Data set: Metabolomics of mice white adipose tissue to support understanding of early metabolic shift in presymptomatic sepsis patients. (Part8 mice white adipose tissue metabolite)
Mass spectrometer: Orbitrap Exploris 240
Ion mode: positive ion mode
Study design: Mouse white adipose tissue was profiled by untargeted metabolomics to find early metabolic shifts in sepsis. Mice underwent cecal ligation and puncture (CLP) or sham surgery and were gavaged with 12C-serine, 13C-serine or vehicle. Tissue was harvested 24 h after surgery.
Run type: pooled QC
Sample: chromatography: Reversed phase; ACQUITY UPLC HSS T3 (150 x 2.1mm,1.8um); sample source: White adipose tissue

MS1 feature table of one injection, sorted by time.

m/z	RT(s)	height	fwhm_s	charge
645.466	558	1.4e5	11	2
327.078	558	9.2e4	25	-
373.306	559	8.3e5	3	1
98.096	559	1.3e5	9	-
257.247	559	1.2e5	11	-
376.298	559	9.1e4	7	-
387.214	559	1.0e5	5	-
98.079	559	8.7e4	4	-
109.065	559	7.8e4	4	-
214.217	560	1.6e5	3	-
476.307	561	9.1e4	13	-
531.257	561	5.9e5	3	1
429.319	561	5.6e5	4	1
387.274	561	5.5e5	9	1
407.337	561	1.9e5	3	-
512.795	561	8.2e4	6	-
518.812	561	7.5e4	7	-
438.379	562	1.3e5	6	-
70.065	562	8.0e4	5	-
247.227	563	4.9e5	6	-
542.324	563	1.9e5	3	-
189.112	563	1.1e5	25	-
396.332	563	9.0e4	9	-
313.329	563	8.8e4	14	-
295.226	563	1.0e5	5	-
395.277	563	8.8e4	4	-
740.609	564	2.5e5	8	-
416.354	564	1.7e5	10	-
235.206	564	1.0e5	3	-
237.185	564	8.7e4	15	-
405.285	565	8.3e5	5	1
623.452	565	2.0e5	10	2
443.240	565	1.4e5	7	-
282.279	565	1.3e5	11	-
535.335	565	1.0e5	5	-
200.128	565	9.9e4	9	-
459.240	565	9.6e4	5	-
654.332	565	9.1e4	7	-
601.374	565	8.8e4	7	-
99.080	565	8.6e4	6	-
390.358	565	5.5e5	11	-
271.190	565	4.0e5	5	-
293.173	565	2.5e5	3	-
741.458	565	1.7e5	5	2
288.216	565	1.6e5	3	-
329.280	565	1.2e5	3	-
253.180	565	1.0e5	12	-
746.457	565	8.0e4	5	-
739.606	566	6.3e5	8	-
719.445	566	3.3e5	4	2
267.268	566	3.2e5	11	-
473.345	566	2.1e5	3	-
364.227	566	2.0e5	6	-
413.251	566	1.9e5	4	-
115.039	566	1.3e5	5	-
373.259	566	1.2e5	3	-
421.309	566	1.1e5	8	-
557.348	566	1.1e5	7	-
244.227	566	7.3e4	9	-
344.226	567	4.1e5	9	-
402.338	567	3.4e5	11	-
277.180	567	1.1e5	11	-
349.181	567	1.1e5	6	-
401.342	567	1.1e5	9	-
193.143	567	9.3e4	4	-
697.432	567	4.9e5	5	2
393.309	567	2.3e5	4	-
391.361	567	1.5e5	9	-
134.959	567	1.1e5	7	-
503.822	567	1.1e5	28	-
385.312	567	9.7e4	4	-
675.419	568	7.2e5	6	2
615.455	568	3.3e5	17	-
601.941	568	1.1e5	10	-
214.217	569	1.3e5	3	-
99.044	569	1.3e5	11	-
469.295	569	1.1e5	6	-
84.044	569	9.0e4	12	-
600.698	569	9.0e4	7	-
199.126	569	8.5e4	15	-
615.957	570	1.8e5	18	-
175.090	570	1.0e5	15	-
135.117	570	8.5e4	9	-
188.128	570	7.7e4	5	-
601.440	571	1.8e5	12	-
115.039	571	1.4e5	6	-
244.191	571	9.9e4	10	-
237.221	571	8.5e4	5	-
199.133	571	7.5e4	5	-
660.489	571	1.5e5	4	-
291.195	571	9.6e4	4	-
616.462	572	2.9e5	4	-
255.158	572	8.6e4	9	-
183.138	572	8.5e4	20	-
223.169	572	8.3e4	15	-
329.160	573	8.3e5	4	-
269.209	573	2.7e5	5	-
87.077	573	2.7e5	12	-
264.253	573	2.4e5	3	-
361.222	573	2.2e5	5	-
280.225	573	2.1e5	6	-
572.437	573	2.0e5	3	-
85.101	573	1.1e5	20	-
294.920	573	8.2e4	10	-
528.411	573	2.2e5	3	-
434.276	573	1.1e5	4	-
285.298	573	8.3e4	7	-
249.206	573	7.4e4	6	-
484.384	574	2.4e5	5	-
409.329	574	8.0e4	8	-
308.280	575	3.8e5	5	-
440.358	575	2.6e5	4	-
408.253	575	1.9e5	9	-
513.321	575	1.2e5	26	-
89.071	575	9.4e4	8	-
467.875	575	9.2e4	8	-
298.310	575	8.7e4	6	-
98.079	575	8.5e4	5	-
680.425	575	7.4e5	4	1
600.468	575	6.1e5	4	1
284.331	575	6.0e5	6	1
396.332	575	3.1e5	4	-
433.776	575	2.5e5	9	-
335.279	575	2.4e5	5	-
352.306	575	2.4e5	5	-
579.427	575	1.8e5	12	-
197.154	575	8.5e4	16	-
936.568	576	4.6e5	9	1
507.794	576	7.2e4	6	-
330.337	577	5.6e5	4	1
468.787	577	1.2e5	3	2
280.263	577	1.1e5	6	-
179.107	577	9.8e4	13	-
143.070	577	8.2e4	3	-
528.768	577	7.1e4	8	-
892.542	577	8.1e5	7	1
724.451	577	4.5e5	4	1
433.274	577	3.9e5	10	-
644.495	577	2.0e5	4	-
341.172	577	1.9e5	5	-
298.274	577	1.3e5	7	-
115.038	577	1.3e5	11	-
579.928	577	1.2e5	9	-
105.070	577	9.5e4	5	-
337.272	577	8.1e4	10	-
327.078	577	7.6e4	3	-
320.243	578	1.9e5	6	-
219.174	578	1.1e5	115	-
246.862	578	7.7e4	9	-
290.926	578	7.5e4	3	-
241.216	578	1.8e5	9	-
443.240	578	1.0e5	3	-
768.477	579	1.9e5	4	-
452.280	579	1.9e5	10	-
298.347	579	1.4e5	5	-
482.405	579	8.7e4	15	-
328.011	579	7.7e4	5	-
593.442	580	2.4e5	20	-
387.274	580	2.3e5	5	-
375.290	580	4.7e5	4	2
227.164	580	2.4e5	12	-
121.101	580	1.3e5	13	-
267.231	580	8.5e4	130	-
86.060	580	8.3e4	6	-
518.812	580	7.2e4	9	-
231.159	581	7.6e5	5	-
318.264	581	5.3e5	7	-
397.304	581	4.0e5	5	2
496.306	581	2.9e5	9	1
199.133	581	2.6e5	4	-
325.178	581	2.3e5	7	-
139.112	581	2.1e5	5	-
585.362	581	1.9e5	10	-
332.279	581	1.4e5	5	-
125.096	581	1.1e5	23	-
438.379	581	8.0e4	20	-
295.225	581	7.9e4	5	-
301.216	582	1.6e5	3	-
535.335	582	1.2e5	14	-
593.944	582	2.0e5	14	-
419.819	582	1.5e5	3	2
380.337	582	7.3e4	8	-
628.384	583	7.5e5	9	1
441.330	583	1.7e5	4	-
557.414	583	1.6e5	11	2
518.324	583	1.4e5	3	-
319.267	583	9.7e4	5	-
237.221	583	9.4e4	3	-
472.780	583	9.2e4	25	-
187.133	583	9.1e4	4	-
701.410	583	8.9e4	26	-
361.222	583	7.6e4	10	-
89.085	583	7.6e4	11	-
238.099	583	7.6e4	6	-
463.343	584	1.2e5	3	-
103.075	584	8.5e4	10	-
584.358	584	5.5e5	9	-
372.347	584	4.5e5	4	1
540.332	584	3.7e5	9	1
394.329	584	2.3e5	4	-
177.112	584	1.5e5	5	-
70.073	584	1.1e5	13	-
557.348	584	1.0e5	15	-
619.527	584	8.2e4	22	-
469.296	584	8.0e4	9	-
196.126	584	7.6e4	4	-
449.318	585	3.6e5	4	-
391.315	585	1.7e5	3	-
600.698	585	9.6e4	76	-
415.211	585	7.7e4	23	-
253.180	586	8.7e4	55	-
359.243	586	8.3e4	13	-
343.296	587	2.1e5	5	-
267.194	587	1.6e5	7	-
143.070	587	9.3e4	16	-
213.185	587	8.0e4	20	-
193.143	588	7.5e4	26	-
285.206	588	7.5e4	6	-
337.271	588	7.4e4	9	-
406.121	588	2.5e5	4	-
572.433	588	8.6e4	10	-
238.099	588	7.6e4	3	-
227.201	589	2.8e5	5	-
209.190	589	1.9e5	7	-
244.227	589	1.1e5	13	-
535.400	590	1.5e5	9	-
571.931	591	1.7e5	18	-
299.222	591	1.4e5	5	-
339.215	591	1.1e5	3	-
434.852	591	7.2e4	11	-
214.217	592	2.5e5	4	-
383.141	592	2.0e5	3	-
240.232	592	1.1e5	5	-
242.248	592	8.1e4	3	-
233.175	592	7.9e4	11	-
127.075	592	7.7e4	32	-
420.319	592	7.6e4	4	-
479.371	592	7.2e4	14	-
301.238	593	1.6e5	3	-
99.044	593	9.1e4	17	-
494.324	594	4.4e5	5	1
189.112	594	1.2e5	28	-
513.387	594	1.1e5	13	-
535.335	594	9.2e4	7	-
532.710	594	7.5e4	18	-
343.332	594	6.7e5	4	1
199.133	595	7.9e4	16	-
153.127	595	7.7e4	11	-
427.378	595	7.6e4	11	-
253.216	596	2.0e5	9	-
289.237	596	1.9e5	5	-
311.220	596	1.2e5	5	-
98.079	596	8.7e4	21	-
355.246	596	7.5e4	3	-
571.429	596	2.4e5	18	-
513.322	596	1.1e5	11	-
659.481	596	9.7e4	7	-
333.264	596	8.7e4	3	-
356.246	596	8.7e4	3	-
350.290	596	8.0e4	3	-
109.065	596	7.6e4	22	-
412.378	597	1.7e5	5	-
243.195	597	1.7e5	8	-
115.039	597	1.7e5	23	-
356.352	597	1.3e5	5	-
614.447	597	9.6e4	3	-
281.912	597	8.9e4	41	-
237.221	597	7.9e4	45	-
289.274	597	7.7e4	28	-
285.242	598	3.4e5	8	-
329.211	598	1.8e5	4	-
276.290	598	1.5e5	4	-
127.112	598	1.4e5	5	-
570.421	598	1.3e5	3	-
482.405	598	7.1e4	3	-
568.340	598	8.1e5	4	1
469.296	598	1.0e5	9	-
144.983	598	7.6e4	16	-
256.300	598	7.3e4	6	-
223.064	599	3.2e5	4	-
167.055	599	2.2e5	3	-
482.369	599	1.3e5	4	-
526.395	599	1.3e5	3	-
491.309	599	9.9e4	9	-
84.044	599	7.5e4	17	-
297.279	599	7.3e4	4	-
371.101	600	5.7e5	4	1
297.082	600	4.6e5	5	-
480.157	600	4.6e5	4	1
445.120	600	4.5e5	4	1
438.343	600	1.1e5	3	-
244.191	600	9.3e4	200	-
199.126	600	8.0e4	10	-
564.359	600	7.1e4	11	-
549.416	601	2.3e5	17	-
99.080	602	8.8e4	33	-
291.195	602	8.4e4	34	-
542.321	602	2.5e5	4	-
400.342	602	1.5e5	5	-
358.241	602	1.4e5	5	-
359.243	602	1.1e5	20	-
193.122	602	8.4e4	39	-
365.303	602	7.6e4	11	-
197.117	602	7.2e4	11	-
353.230	603	3.5e5	8	1
294.240	603	3.4e5	4	-
367.251	603	1.8e5	4	-
287.149	603	8.0e4	16	-
398.233	604	1.7e5	3	-
87.084	604	1.9e5	9	-
549.918	604	1.5e5	17	2
129.055	604	1.0e5	82	-
472.780	604	7.5e4	8	-
131.070	604	7.5e4	26	-
85.101	604	7.5e4	31	-
309.240	605	1.3e5	30	-
491.374	605	8.9e4	8	-
518.812	605	7.6e4	25	-
448.350	605	7.1e4	10	-
301.238	606	8.3e4	4	-
177.956	606	7.1e4	8	-
482.405	607	7.5e4	13	-
517.778	607	8.3e4	25	-
624.236	607	7.9e4	15	-
360.362	608	1.9e5	5	-
564.359	608	9.5e4	15	-
760.464	609	8.0e4	16	-
88.022	609	7.2e4	17	-
250.214	609	1.6e5	3	-
323.916	609	7.3e4	34	-
136.989	609	7.2e4	7	-
521.325	610	1.1e5	8	-
269.211	610	9.5e4	102	-
98.079	610	8.7e4	9	-
111.080	610	7.8e4	29	-
285.298	610	7.5e4	27	-
70.065	611	9.1e4	105	-
174.962	611	7.3e4	43	-
313.274	611	5.0e5	12	1
321.240	611	1.2e5	12	-
197.154	611	8.1e4	66	-
507.793	611	7.6e4	26	-
299.258	612	7.8e5	11	1
281.247	612	1.5e5	103	-
527.904	612	9.9e4	21	-
619.527	612	8.6e4	15	-
193.143	612	8.4e4	26	-
244.227	612	8.0e4	14	-
125.032	612	7.2e4	28	-
67.054	613	7.2e4	13	-
387.322	613	1.2e5	3	-
213.160	613	7.3e4	5	-
115.039	614	1.4e5	15	-
318.264	614	9.0e4	7	-
258.214	614	8.7e4	84	-
542.426	614	8.3e4	4	-
508.341	615	1.1e5	3	-
498.400	615	8.7e4	3	-
283.225	615	8.4e4	5	-
139.112	615	8.1e4	32	-
319.284	615	7.8e4	12	-
261.242	615	5.9e5	4	1
320.316	615	2.1e5	5	-
526.432	615	8.3e4	19	-
257.247	615	7.9e4	11	-
185.154	615	7.2e4	19	-
303.289	616	1.6e5	5	-
568.340	616	1.3e5	6	-
454.374	616	8.7e4	3	-
427.210	616	8.7e4	3	-
93.070	616	7.4e4	12	-
363.172	617	8.6e5	5	1
385.154	617	3.9e5	5	1
326.269	617	1.5e5	9	-
394.214	617	1.2e5	5	-
410.348	617	1.0e5	3	-
281.210	617	9.9e4	16	-
305.269	617	1.4e5	4	-
311.295	617	1.2e5	10	-
322.295	617	8.8e4	3	-
495.224	617	7.6e4	33	-
187.133	617	7.5e4	28	-
609.881	617	7.4e4	5	-
225.185	617	7.1e4	21	-
194.115	618	4.0e5	8	-
548.452	618	9.0e4	67	-
139.075	618	7.7e4	33	-
527.403	619	2.0e5	15	-
319.284	619	8.6e4	5	-
283.263	619	3.6e5	133	1
115.039	619	1.4e5	22	-
325.235	619	9.6e4	7	-
415.211	619	8.0e4	36	-
653.407	619	7.8e4	7	-
135.080	619	7.5e4	11	-
590.426	620	8.4e4	5	-
246.862	620	8.4e4	62	-
163.075	620	8.4e4	64	-
634.453	620	8.0e4	7	-
265.253	620	7.8e4	20	-
